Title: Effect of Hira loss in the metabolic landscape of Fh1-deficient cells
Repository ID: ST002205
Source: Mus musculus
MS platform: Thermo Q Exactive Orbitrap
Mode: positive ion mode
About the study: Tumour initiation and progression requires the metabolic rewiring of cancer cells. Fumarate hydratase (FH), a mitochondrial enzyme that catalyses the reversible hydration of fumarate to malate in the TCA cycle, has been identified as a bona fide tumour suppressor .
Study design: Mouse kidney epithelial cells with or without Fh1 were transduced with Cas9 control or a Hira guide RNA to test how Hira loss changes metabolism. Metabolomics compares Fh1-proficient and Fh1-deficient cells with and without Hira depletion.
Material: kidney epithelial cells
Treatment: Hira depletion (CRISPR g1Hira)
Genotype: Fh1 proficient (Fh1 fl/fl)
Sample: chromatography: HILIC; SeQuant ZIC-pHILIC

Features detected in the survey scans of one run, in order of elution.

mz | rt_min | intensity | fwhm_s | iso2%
113.071 | 2.58 | 1.4e6 | 7 | -
406.202 | 2.58 | 1.3e6 | 9 | -
140.082 | 2.58 | 1.0e6 | 6 | -
260.160 | 2.58 | 9.3e5 | 13 | -
274.274 | 2.58 | 8.8e5 | 5 | -
509.184 | 2.58 | 8.8e5 | 5 | -
157.097 | 2.58 | 8.4e5 | 7 | -
430.389 | 2.58 | 8.3e5 | 8 | -
116.071 | 2.58 | 7.5e5 | 6 | -
186.222 | 2.58 | 7.4e5 | 41 | -
134.059 | 2.58 | 7.0e5 | 5 | -
198.112 | 2.58 | 6.4e5 | 7 | -
169.097 | 2.58 | 6.3e5 | 8 | -
120.066 | 2.58 | 5.8e5 | 3 | -
282.279 | 2.58 | 4.2e5 | 5 | -
111.092 | 2.58 | 3.7e5 | 8 | -
83.081 | 2.58 | 2.6e5 | 5 | -
94.065 | 2.58 | 2.5e5 | 15 | -
91.052 | 2.58 | 2.5e5 | 16 | -
428.373 | 2.60 | 1.4e6 | 7 | -
139.050 | 2.60 | 1.2e6 | 8 | -
121.040 | 2.60 | 1.2e6 | 5 | -
198.124 | 2.60 | 3.3e5 | 12 | -
262.164 | 2.60 | 2.9e5 | 5 | -
150.055 | 2.62 | 2.7e6 | 6 | -
402.357 | 2.62 | 2.1e6 | 13 | -
188.176 | 2.62 | 9.1e5 | 27 | -
98.071 | 2.62 | 7.9e5 | 9 | -
76.074 | 2.62 | 6.9e5 | 14 | -
138.055 | 2.62 | 5.9e5 | 9 | -
110.071 | 2.62 | 5.0e5 | 9 | -
128.082 | 2.62 | 4.5e5 | 7 | -
173.092 | 2.62 | 4.0e5 | 12 | -
167.081 | 2.62 | 3.8e5 | 10 | -
109.076 | 2.62 | 3.6e5 | 8 | -
126.103 | 2.62 | 3.4e5 | 26 | -
243.134 | 2.62 | 2.9e5 | 19 | -
280.121 | 2.62 | 2.5e5 | 9 | -
171.078 | 2.64 | 2.3e6 | 6 | -
79.021 | 2.64 | 2.1e6 | 20 | -
